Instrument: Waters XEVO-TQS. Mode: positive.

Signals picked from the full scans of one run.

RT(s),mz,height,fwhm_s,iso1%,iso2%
421,761.802,1.3e8,8,-,-
421,847.909,1.3e8,6,-,-
421,849.638,1.3e8,6,-,-
421,805.976,1.3e8,6,-,-
421,762.058,1.3e8,8,-,-
421,761.866,1.3e8,6,-,-
421,717.564,1.3e8,8,-,-
421,806.168,1.3e8,6,-,-
421,850.150,1.3e8,6,-,-
421,806.104,1.3e8,6,-,-
421,806.040,1.3e8,6,-,-
421,850.086,1.3e8,6,-,-
421,805.912,1.3e8,6,-,-
421,762.122,1.3e8,8,-,-
421,850.022,1.3e8,6,-,-
421,849.702,1.3e8,6,-,-
421,803.864,1.3e8,6,-,-
421,850.278,1.3e8,6,-,-
421,850.214,1.3e8,6,-,-
421,715.835,1.3e8,8,-,-
421,805.848,1.3e8,6,-,-
421,850.342,1.3e8,6,-,-
421,849.766,1.3e8,6,-,-
421,759.818,1.3e8,8,-,-
421,717.756,1.3e8,8,-,-
421,717.692,1.3e8,8,-,-
421,849.830,1.2e8,6,-,-
423,584.014,1.3e8,6,-,-
423,584.078,1.3e8,8,-,-
423,584.142,1.3e8,8,-,-
423,584.206,1.3e8,8,-,-
423,584.270,1.3e8,8,-,-
423,584.334,1.3e8,8,-,-
423,584.398,1.3e8,8,-,-
423,584.462,1.3e8,8,-,-
423,583.950,1.3e8,6,-,-
423,584.526,1.3e8,8,-,-
423,584.654,1.3e8,6,-,-
423,584.846,1.3e8,6,-,-
423,584.910,1.3e8,6,-,-
423,584.974,1.3e8,6,-,-
423,585.038,1.3e8,6,-,-
423,584.590,1.3e8,6,-,-
423,583.886,1.3e8,6,-,-
423,628.574,1.3e8,10,-,-
423,627.933,1.3e8,10,-,-
423,627.997,1.3e8,10,-,-
423,628.126,1.3e8,10,-,-
423,628.190,1.3e8,10,-,-
423,628.254,1.3e8,10,-,-
423,628.318,1.3e8,10,-,-
423,628.382,1.3e8,10,-,-
423,628.446,1.3e8,10,-,-
423,628.510,1.3e8,10,-,-
423,628.062,1.3e8,10,-,-
423,627.870,1.3e8,8,-,-
423,672.493,1.3e8,10,-,-
423,672.557,1.3e8,10,-,-
423,672.621,1.3e8,10,-,-
423,672.685,1.3e8,10,-,-
423,672.749,1.3e8,8,-,-
423,672.813,1.3e8,8,-,-
423,672.877,1.3e8,10,-,-
423,672.941,1.3e8,8,-,-
423,628.638,1.3e8,8,-,-
423,673.069,1.3e8,8,-,-
423,673.133,1.3e8,8,-,-
423,673.197,1.3e8,8,-,-
423,673.261,1.3e8,8,-,-
423,673.325,1.3e8,8,-,-
423,672.429,1.3e8,10,-,-
423,673.005,1.3e8,8,-,-
423,628.702,1.3e8,8,-,-
423,628.766,1.3e8,6,-,-
423,628.830,1.3e8,8,-,-
423,628.894,1.3e8,8,-,-
423,628.958,1.3e8,8,-,-
423,629.022,1.3e8,8,-,-
423,629.086,1.3e8,8,-,-
423,629.150,1.3e8,6,-,-
423,629.214,1.3e8,6,-,-
423,672.365,1.3e8,10,-,-
423,671.917,1.3e8,10,-,-
423,671.981,1.3e8,10,-,-
423,672.045,1.3e8,10,-,-
423,672.109,1.3e8,10,-,-
423,672.173,1.3e8,10,-,-
423,672.237,1.3e8,10,-,-
423,672.301,1.3e8,10,-,-
423,629.278,1.3e8,6,-,-
423,671.853,1.3e8,8,-,-
423,584.718,1.3e8,6,-,-
423,673.389,1.3e8,8,-,-
423,584.782,1.3e8,6,-,-
423,540.158,1.3e8,6,-,-
423,585.102,1.3e8,6,-,-
423,673.453,1.3e8,8,-,-
423,585.166,1.3e8,6,-,-
423,629.406,1.3e8,6,-,-
423,673.581,1.3e8,8,-,-
423,540.093,1.3e8,6,-,-
423,540.286,1.3e8,6,-,-
423,540.350,1.3e8,6,-,-
423,540.222,1.3e8,6,-,-
423,673.517,1.3e8,8,-,-
423,540.030,1.3e8,6,-,-
423,629.342,1.3e8,6,-,-
423,673.645,1.2e8,8,-,-
427,360.626,1.3e8,165,-,-
427,360.498,1.3e8,165,-,-
427,358.449,1.3e8,165,-,-
429,361.331,1.3e8,163,-,-
433,360.434,1.3e8,165,-,-
435,359.858,1.3e8,159,-,-
435,360.114,1.3e8,128,-,-
435,359.602,1.3e8,165,-,-
435,590.160,1.3e8,8,-,-
435,590.224,1.3e8,8,-,-
435,590.288,1.3e8,10,-,-
435,590.416,1.3e8,10,-,-
435,362.035,1.3e8,12,-,-
435,361.971,1.3e8,12,-,-
435,361.907,1.3e8,12,-,-
435,361.843,1.3e8,10,-,-
435,361.779,1.3e8,14,-,-
435,362.099,1.3e8,10,-,-
435,361.459,1.3e8,163,-,-
435,252.092,1.3e8,8,-,-
435,362.483,1.3e8,12,-,-
435,362.419,1.3e8,10,-,-
435,362.355,1.3e8,10,-,-
435,362.291,1.3e8,10,-,-
435,362.227,1.3e8,10,-,-
435,362.163,1.3e8,10,-,-
435,361.395,1.3e8,163,-,-
435,634.528,1.3e8,10,-,-
435,359.538,1.3e8,165,-,-
435,634.464,1.3e8,10,-,-
435,634.400,1.3e8,10,-,-
435,634.144,1.3e8,10,-,-
435,634.272,1.3e8,8,-,-
435,634.336,1.3e8,10,-,-
435,634.592,1.3e8,10,-,-
435,590.480,1.3e8,8,-,-
435,362.547,1.3e8,16,-,-
435,634.080,1.3e8,8,-,-
435,251.964,1.3e8,8,-,-
435,634.208,1.3e8,10,-,-
435,590.544,1.3e8,8,-,-
435,634.656,1.3e8,10,-,-
435,590.352,1.3e8,8,-,-
435,590.096,1.3e8,8,-,-
435,251.835,1.3e8,8,-,-
435,590.032,1.3e8,8,-,-
435,252.028,1.3e8,8,-,-
435,678.255,1.3e8,8,-,-
435,251.900,1.3e8,8,-,-
435,634.784,1.3e8,8,-,-
435,362.611,1.3e8,12,-,-
435,251.771,1.3e8,8,-,-
435,678.319,1.3e8,8,-,-
435,634.016,1.3e8,6,-,-
435,678.191,1.3e8,8,-,-
435,362.995,1.3e8,12,-,-
435,590.608,1.3e8,8,-,-
435,252.156,1.3e8,8,-,-
435,362.675,1.3e8,16,-,-
435,634.720,1.3e8,8,-,-
435,634.848,1.3e8,8,-,-
435,362.739,1.3e8,18,-,-
435,678.383,1.3e8,8,-,-
435,634.976,1.3e8,8,-,-
435,363.059,1.2e8,14,-,-
435,678.127,1.2e8,8,-,-
437,360.178,1.3e8,128,-,-
437,546.304,1.2e8,8,-,-
439,604.949,1.3e8,8,-,-
439,604.757,1.3e8,8,-,-
439,604.629,1.3e8,8,-,-
439,603.925,1.3e8,8,-,-
439,603.989,1.3e8,8,-,-
439,604.053,1.3e8,8,-,-
439,604.117,1.3e8,8,-,-
439,604.181,1.3e8,8,-,-
439,604.245,1.3e8,8,-,-
439,604.309,1.3e8,8,-,-
439,604.373,1.3e8,8,-,-
439,604.437,1.3e8,8,-,-
439,604.501,1.3e8,8,-,-
439,604.565,1.3e8,8,-,-
446,360.626,1.3e8,165,-,-
446,361.395,1.3e8,163,-,-
448,551.490,1.3e8,6,-,-
448,360.498,1.3e8,165,-,-
448,551.618,1.3e8,6,-,-
448,551.554,1.3e8,6,-,-
448,551.682,1.3e8,6,-,-
448,551.362,1.3e8,6,-,-
448,573.386,1.3e8,6,-,-
448,551.426,1.3e8,6,-,-
448,551.298,1.3e8,6,-,-
450,358.449,1.3e8,165,-,-
452,777.231,1.3e8,8,-,-
452,777.295,1.3e8,8,-,-
452,777.359,1.3e8,8,-,-
452,777.423,1.3e8,6,-,-
452,777.487,1.3e8,6,-,-
452,776.143,1.3e8,8,-,-
452,776.207,1.3e8,8,-,-
452,776.271,1.3e8,8,-,-
452,776.335,1.3e8,8,-,-
452,776.399,1.3e8,8,-,-
452,776.463,1.3e8,8,-,-
452,776.527,1.3e8,8,-,-
452,776.591,1.3e8,8,-,-
452,776.655,1.3e8,8,-,-
452,776.719,1.3e8,8,-,-
452,776.783,1.3e8,8,-,-
452,776.847,1.3e8,8,-,-
452,776.079,1.3e8,8,-,-
452,776.911,1.3e8,8,-,-
452,777.039,1.3e8,8,-,-
452,777.103,1.3e8,8,-,-
452,777.167,1.3e8,8,-,-
452,776.975,1.3e8,8,-,-
452,776.015,1.3e8,8,-,-
452,775.951,1.3e8,8,-,-
452,775.887,1.3e8,6,-,-
454,732.033,1.3e8,8,-,-
454,732.097,1.3e8,8,-,-
454,732.161,1.3e8,8,-,-
454,732.225,1.3e8,8,-,-
454,732.289,1.3e8,8,-,-
454,732.417,1.3e8,8,-,-
454,732.481,1.3e8,8,-,-
454,732.545,1.3e8,8,-,-
454,732.353,1.3e8,8,-,-
460,359.538,1.3e8,165,-,-
460,361.459,1.3e8,163,-,-
460,361.395,1.3e8,163,-,-
460,361.331,1.3e8,163,-,-
464,359.602,1.3e8,165,-,-
466,360.498,1.3e8,165,-,-
470,360.434,1.3e8,165,-,-
470,358.449,1.3e8,165,-,-
472,144.957,1.3e8,169,-,-
472,144.893,1.3e8,169,-,-
472,144.829,1.3e8,169,-,-
472,145.021,1.3e8,167,-,-
472,144.765,1.3e8,167,-,-
472,144.701,1.3e8,141,-,-
472,145.085,1.3e8,167,-,-
474,145.149,1.3e8,167,-,-
478,361.459,1.3e8,163,-,-
480,788.179,1.3e8,102,-,-
480,787.154,1.3e8,98,-,-
480,787.218,1.3e8,100,-,-
480,787.282,1.3e8,98,-,-
480,787.346,1.3e8,98,-,-
480,787.410,1.3e8,98,-,-
480,787.474,1.3e8,98,-,-
480,787.538,1.3e8,98,-,-
480,787.602,1.3e8,98,-,-
480,787.666,1.3e8,96,-,-
480,359.538,1.3e8,165,-,-
480,359.602,1.3e8,165,-,-
480,758.217,1.3e8,39,-,-
480,758.345,1.3e8,37,-,-
480,758.537,1.3e8,35,-,-
480,758.281,1.3e8,37,-,-
480,758.473,1.3e8,35,-,-
480,758.601,1.3e8,35,-,-
480,758.409,1.3e8,35,-,-
480,758.729,1.3e8,33,-,-
480,758.665,1.3e8,35,-,-
480,758.153,1.3e8,35,-,-
482,787.987,1.3e8,94,-,-
482,788.115,1.3e8,100,-,-
482,788.563,1.3e8,98,-,-
482,788.499,1.3e8,100,-,-
482,788.307,1.3e8,102,-,-
482,788.243,1.3e8,102,-,-
482,787.795,1.3e8,96,-,-
482,759.177,1.3e8,45,-,-
482,759.113,1.3e8,45,-,-
484,145.021,1.3e8,167,-,-
484,788.371,1.3e8,100,-,-
486,760.330,1.3e8,98,-,-
486,786.130,1.3e8,94,-,-
486,786.194,1.3e8,94,-,-
486,786.258,1.3e8,94,-,-
486,786.322,1.3e8,94,-,-
486,786.386,1.3e8,94,-,-
486,786.450,1.3e8,94,-,-
486,786.514,1.3e8,94,-,-
486,786.578,1.3e8,94,-,-
486,787.090,1.3e8,94,-,-
486,787.923,1.3e8,94,-,-
486,788.051,1.3e8,98,-,-
486,788.435,1.3e8,100,-,-
486,788.627,1.3e8,98,-,-
486,787.731,1.3e8,96,-,-
486,787.858,1.3e8,94,-,-
486,361.523,1.3e8,161,-,-
488,760.138,1.3e8,98,-,-
488,760.202,1.3e8,98,-,-
488,760.266,1.3e8,100,-,-
488,760.394,1.3e8,98,-,-
488,760.458,1.3e8,96,-,-
488,787.026,1.3e8,92,-,-
488,358.449,1.3e8,165,-,-
490,760.074,1.3e8,92,-,-
490,144.829,1.3e8,169,-,-
490,144.701,1.3e8,141,-,-
490,760.586,1.3e8,96,-,-
490,786.642,1.3e8,94,-,-
490,786.706,1.3e8,94,-,-
490,786.834,1.3e8,92,-,-
490,788.755,1.3e8,92,-,-
490,788.691,1.3e8,96,-,-
492,144.893,1.3e8,169,-,-
492,145.149,1.3e8,167,-,-
492,145.085,1.3e8,167,-,-
492,786.066,1.3e8,92,-,-
492,786.770,1.3e8,92,-,-
492,786.898,1.3e8,92,-,-
492,786.962,1.3e8,92,-,-
492,360.434,1.3e8,165,-,-
495,813.595,1.3e8,86,-,-
495,813.403,1.3e8,86,-,-
495,144.573,1.3e8,135,-,-
495,144.957,1.3e8,169,-,-
495,144.765,1.3e8,167,-,-
495,144.637,1.3e8,141,-,-
495,760.522,1.3e8,96,-,-
495,760.650,1.3e8,96,-,-
495,760.714,1.3e8,92,-,-
495,760.778,1.3e8,90,-,-
495,145.213,1.3e8,141,-,-
495,788.883,1.3e8,88,-,-
495,788.819,1.3e8,92,-,-
495,654.951,1.3e8,90,-,-
495,654.695,1.2e8,84,-,-
497,813.659,1.3e8,86,-,-
497,813.531,1.3e8,86,-,-
497,813.467,1.3e8,86,-,-
497,813.339,1.3e8,86,-,-
497,760.010,1.3e8,92,-,-
497,786.002,1.3e8,88,-,-
497,788.947,1.3e8,86,-,-
497,789.075,1.3e8,86,-,-
497,813.275,1.3e8,86,-,-
497,656.743,1.3e8,86,-,-
499,760.842,1.3e8,90,-,-
499,813.723,1.3e8,86,-,-
499,813.211,1.3e8,86,-,-
499,361.523,1.3e8,161,-,-
499,360.370,1.3e8,161,-,-
499,358.385,1.3e8,159,-,-
499,656.551,1.3e8,84,-,-
499,657.128,1.3e8,86,-,-
499,656.487,1.3e8,57,-,-
501,761.034,1.3e8,86,-,-
501,815.387,1.3e8,84,-,-
501,789.011,1.3e8,86,-,-
501,789.267,1.3e8,86,-,-
501,789.203,1.3e8,86,-,-
503,761.098,1.3e8,86,-,-
503,761.162,1.3e8,86,-,-
503,761.226,1.3e8,86,-,-
503,814.491,1.3e8,82,-,-
503,814.427,1.3e8,84,-,-
503,814.363,1.3e8,84,-,-
503,814.299,1.3e8,84,-,-
503,814.555,1.3e8,82,-,-
503,815.579,1.3e8,82,-,-
503,815.451,1.3e8,84,-,-
503,815.323,1.3e8,84,-,-
503,789.139,1.3e8,86,-,-
505,760.970,1.3e8,88,-,-
505,761.290,1.3e8,86,-,-
505,814.235,1.3e8,84,-,-
505,814.171,1.3e8,84,-,-
505,813.851,1.3e8,84,-,-
505,815.515,1.3e8,84,-,-
505,815.259,1.3e8,84,-,-
505,815.195,1.3e8,82,-,-
505,789.523,1.3e8,84,-,-
505,789.459,1.3e8,84,-,-
505,789.395,1.3e8,84,-,-
505,789.331,1.3e8,86,-,-
505,359.666,1.3e8,161,-,-
505,361.651,1.3e8,90,-,-
505,361.587,1.3e8,108,-,-
505,657.256,1.2e8,67,-,-
507,760.906,1.3e8,88,-,-
507,761.354,1.3e8,86,-,-
507,814.107,1.3e8,82,-,-
507,813.915,1.3e8,84,-,-
507,813.787,1.3e8,86,-,-
